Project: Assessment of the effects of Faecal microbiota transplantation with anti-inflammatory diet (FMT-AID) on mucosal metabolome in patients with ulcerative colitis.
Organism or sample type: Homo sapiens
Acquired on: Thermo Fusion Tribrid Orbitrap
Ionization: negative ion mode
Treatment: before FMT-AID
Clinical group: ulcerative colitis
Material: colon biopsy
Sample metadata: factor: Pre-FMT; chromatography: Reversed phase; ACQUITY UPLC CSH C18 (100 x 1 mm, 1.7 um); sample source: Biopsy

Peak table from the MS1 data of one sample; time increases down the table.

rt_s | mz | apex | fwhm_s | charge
555 | 315.1352 | 1.2e4 | 11 | -
555 | 159.9468 | 9.8e3 | 11 | -
555 | 68.9955 | 9.7e3 | 44 | -
555 | 195.0663 | 9.5e3 | 21 | -
555 | 100.9445 | 7.8e3 | 25 | -
557 | 417.1896 | 1.2e5 | 7 | -
557 | 399.2024 | 1.0e5 | 12 | 1
557 | 411.2390 | 9.0e4 | 11 | 1
557 | 412.1979 | 8.0e4 | 9 | -
557 | 385.1789 | 7.8e4 | 7 | -
557 | 449.1274 | 7.7e4 | 7 | -
557 | 380.2212 | 7.5e4 | 5 | -
557 | 331.1917 | 6.5e4 | 7 | -
557 | 272.1869 | 6.0e4 | 9 | -
557 | 91.0131 | 4.1e4 | 16 | -
557 | 294.1842 | 3.8e4 | 7 | -
557 | 173.9261 | 3.7e4 | 18 | -
557 | 431.2288 | 3.6e4 | 7 | -
557 | 90.9940 | 3.2e4 | 28 | -
557 | 297.1346 | 2.7e4 | 7 | -
557 | 129.9362 | 2.5e4 | 21 | -
557 | 271.1553 | 1.6e4 | 25 | -
557 | 337.1660 | 1.0e4 | 20 | -
557 | 309.1534 | 9.0e3 | 16 | -
557 | 427.2163 | 9.0e3 | 14 | -
559 | 286.2025 | 6.2e4 | 7 | -
559 | 383.2442 | 4.1e4 | 14 | -
559 | 239.0926 | 2.1e4 | 7 | -
559 | 301.1658 | 1.3e4 | 11 | -
559 | 90.9951 | 1.1e4 | 16 | -
559 | 180.0666 | 8.5e3 | 20 | -
561 | 269.1396 | 4.1e4 | 11 | -
561 | 177.0920 | 3.7e4 | 9 | -
561 | 324.2182 | 3.6e4 | 7 | -
561 | 246.0409 | 2.2e4 | 45 | -
561 | 130.9286 | 1.4e4 | 27 | -
562 | 658.1727 | 9.3e4 | 9 | 1
562 | 309.1704 | 8.3e4 | 9 | -
562 | 632.1731 | 7.6e4 | 7 | -
562 | 682.1501 | 7.1e4 | 9 | 1
562 | 173.1182 | 6.7e4 | 9 | -
562 | 728.1558 | 5.4e4 | 7 | -
562 | 73.3519 | 4.8e4 | 5 | -
562 | 481.1756 | 4.5e4 | 7 | -
562 | 233.1184 | 4.2e4 | 11 | -
562 | 487.1926 | 4.2e4 | 7 | -
562 | 650.1395 | 3.2e4 | 7 | -
562 | 189.1285 | 2.8e4 | 9 | -
562 | 426.2261 | 2.4e4 | 85 | -
562 | 353.1996 | 2.3e4 | 12 | -
562 | 750.1379 | 1.8e4 | 7 | -
562 | 398.0780 | 9.1e3 | 7 | -
564 | 416.2291 | 5.0e4 | 6 | -
564 | 389.2101 | 4.5e4 | 7 | -
564 | 293.1797 | 4.1e4 | 34 | -
564 | 327.2178 | 2.9e4 | 21 | -
564 | 381.2256 | 1.1e4 | 11 | -
564 | 549.2345 | 1.1e4 | 46 | -
564 | 375.1845 | 1.1e4 | 16 | -
566 | 229.1446 | 1.1e5 | 7 | -
566 | 307.1551 | 1.7e4 | 11 | -
566 | 132.9483 | 1.2e4 | 121 | -
566 | 398.0793 | 1.2e4 | 11 | -
566 | 116.9308 | 1.0e4 | 62 | -
568 | 227.0481 | 8.4e4 | 9 | -
568 | 420.2299 | 3.9e4 | 7 | -
568 | 173.5396 | 3.5e4 | 7 | -
568 | 185.1183 | 2.5e4 | 11 | -
568 | 223.1340 | 2.4e4 | 14 | -
568 | 229.0452 | 2.4e4 | 7 | -
568 | 267.1603 | 2.0e4 | 18 | -
568 | 183.1390 | 1.9e4 | 7 | -
568 | 239.0598 | 1.7e4 | 18 | -
568 | 100.9258 | 9.9e3 | 69 | -
568 | 297.2437 | 8.7e3 | 66 | -
568 | 130.9602 | 8.6e3 | 27 | -
570 | 248.9606 | 8.5e4 | 23 | -
570 | 785.4747 | 8.1e4 | 7 | 1
570 | 187.1340 | 6.9e4 | 9 | -
570 | 686.4212 | 6.6e4 | 9 | 1
570 | 464.2768 | 5.6e4 | 9 | -
570 | 700.4371 | 5.5e4 | 9 | 1
570 | 191.1077 | 5.3e4 | 9 | -
570 | 394.2968 | 4.7e4 | 7 | -
570 | 309.1748 | 3.7e4 | 34 | -
570 | 172.9578 | 3.5e4 | 16 | -
570 | 640.4005 | 3.1e4 | 9 | 1
570 | 105.0623 | 2.6e4 | 7 | -
570 | 218.9635 | 2.1e4 | 27 | -
570 | 714.4530 | 1.9e4 | 7 | -
570 | 451.2451 | 1.8e4 | 12 | -
570 | 375.2182 | 1.8e4 | 9 | -
570 | 509.2994 | 1.7e4 | 9 | -
570 | 384.9358 | 1.6e4 | 12 | -
570 | 486.2283 | 1.6e4 | 7 | -
570 | 191.9462 | 1.0e4 | 7 | -
570 | 322.8869 | 9.2e3 | 10 | -
571 | 310.9312 | 5.5e4 | 20 | -
571 | 316.9479 | 3.9e4 | 16 | -
571 | 504.2021 | 3.2e4 | 9 | -
571 | 672.4055 | 2.6e4 | 7 | -
571 | 215.1653 | 1.8e4 | 7 | -
571 | 252.0879 | 1.5e4 | 7 | -
571 | 262.9119 | 1.1e4 | 18 | -
571 | 372.9014 | 1.0e4 | 7 | -
571 | 446.9060 | 9.4e3 | 7 | -
571 | 326.9035 | 9.4e3 | 12 | -
571 | 183.1026 | 9.1e3 | 11 | -
571 | 130.9412 | 8.9e3 | 10 | -
573 | 173.5381 | 5.1e4 | 12 | -
573 | 283.0614 | 4.4e4 | 11 | -
573 | 315.1814 | 4.4e4 | 7 | -
573 | 331.1917 | 4.0e4 | 9 | -
573 | 311.1859 | 3.9e4 | 9 | -
573 | 498.9865 | 1.4e4 | 20 | -
573 | 541.9839 | 1.0e4 | 20 | -
575 | 236.1055 | 1.1e5 | 5 | -
575 | 397.0441 | 9.2e4 | 36 | -
575 | 397.2593 | 7.3e4 | 12 | 1
575 | 221.1547 | 7.2e4 | 5 | -
575 | 329.1526 | 5.6e4 | 7 | -
575 | 377.1581 | 5.4e4 | 5 | -
575 | 210.0772 | 5.1e4 | 7 | -
575 | 462.2991 | 4.4e4 | 52 | -
575 | 255.0794 | 3.7e4 | 7 | -
575 | 397.0385 | 3.4e4 | 53 | -
575 | 533.0361 | 2.0e4 | 25 | -
575 | 397.0333 | 2.0e4 | 30 | -
575 | 209.1547 | 1.6e4 | 25 | -
575 | 299.1866 | 1.5e4 | 14 | -
575 | 630.0955 | 1.4e4 | 43 | -
575 | 467.0448 | 1.2e4 | 23 | -
575 | 146.9658 | 9.7e3 | 9 | -
575 | 289.1482 | 9.7e3 | 66 | -
577 | 213.1496 | 7.5e4 | 9 | -
577 | 527.0191 | 2.4e4 | 28 | -
577 | 337.1661 | 2.4e4 | 7 | -
577 | 211.1340 | 1.8e4 | 9 | -
577 | 482.0392 | 1.8e4 | 20 | -
577 | 469.2266 | 1.4e4 | 114 | -
577 | 287.1866 | 1.2e4 | 11 | -
577 | 160.9763 | 8.0e3 | 9 | -
579 | 397.0458 | 1.2e5 | 46 | -
579 | 169.1233 | 5.3e4 | 7 | -
579 | 280.0828 | 3.9e4 | 7 | -
579 | 346.2966 | 2.6e4 | 7 | -
579 | 369.1837 | 2.6e4 | 7 | -
579 | 325.2019 | 2.4e4 | 9 | -
579 | 398.0791 | 2.3e4 | 11 | -
579 | 496.9867 | 2.0e4 | 35 | -
579 | 487.0309 | 1.6e4 | 23 | -
579 | 279.1602 | 1.5e4 | 14 | -
579 | 423.2747 | 1.1e4 | 16 | -
579 | 233.0573 | 1.0e4 | 20 | -
579 | 68.9955 | 8.0e3 | 18 | -
580 | 473.2520 | 6.6e4 | 7 | -
580 | 215.1289 | 3.7e4 | 12 | -
580 | 442.2446 | 2.6e4 | 7 | -
580 | 99.2650 | 2.6e4 | 51 | -
580 | 498.2894 | 1.5e4 | 82 | -
580 | 135.0450 | 8.2e3 | 12 | -
582 | 441.2495 | 7.7e4 | 11 | -
582 | 393.2288 | 7.0e4 | 11 | -
582 | 396.9739 | 6.8e4 | 34 | 1
582 | 447.2367 | 6.4e4 | 7 | -
582 | 397.0737 | 6.3e4 | 41 | 1
582 | 420.1403 | 4.8e4 | 7 | -
582 | 271.0726 | 3.1e4 | 27 | -
582 | 90.9939 | 2.7e4 | 23 | -
582 | 521.3233 | 2.6e4 | 7 | -
582 | 255.1603 | 1.6e4 | 16 | -
582 | 307.1916 | 1.5e4 | 11 | -
582 | 99.2661 | 1.3e4 | 57 | -
582 | 411.2757 | 1.3e4 | 7 | -
582 | 528.0048 | 1.2e4 | 18 | -
582 | 397.1004 | 1.1e4 | 12 | -
582 | 497.2944 | 1.0e4 | 12 | -
582 | 506.3248 | 9.5e3 | 16 | -
584 | 231.1602 | 1.1e5 | 7 | -
584 | 407.2802 | 9.8e4 | 7 | -
584 | 227.1653 | 6.2e4 | 7 | -
584 | 397.0811 | 4.7e4 | 44 | -
584 | 397.1859 | 4.4e4 | 9 | -
584 | 629.0922 | 3.3e4 | 48 | -
584 | 259.1916 | 3.2e4 | 7 | -
584 | 537.3261 | 2.8e4 | 12 | -
584 | 636.3499 | 1.8e4 | 25 | -
584 | 247.1705 | 1.6e4 | 14 | -
584 | 455.0194 | 1.4e4 | 28 | -
584 | 588.3312 | 1.2e4 | 21 | -
584 | 240.0535 | 1.2e4 | 44 | -
586 | 381.2647 | 5.4e4 | 20 | -
586 | 425.3019 | 3.7e4 | 9 | -
586 | 229.1810 | 1.7e4 | 9 | -
586 | 193.0999 | 1.7e4 | 39 | -
586 | 307.1550 | 1.6e4 | 11 | -
586 | 397.1336 | 1.5e4 | 30 | -
586 | 329.1969 | 9.3e3 | 11 | -
587 | 507.2719 | 1.2e5 | 11 | 1
587 | 173.5386 | 5.7e4 | 18 | -
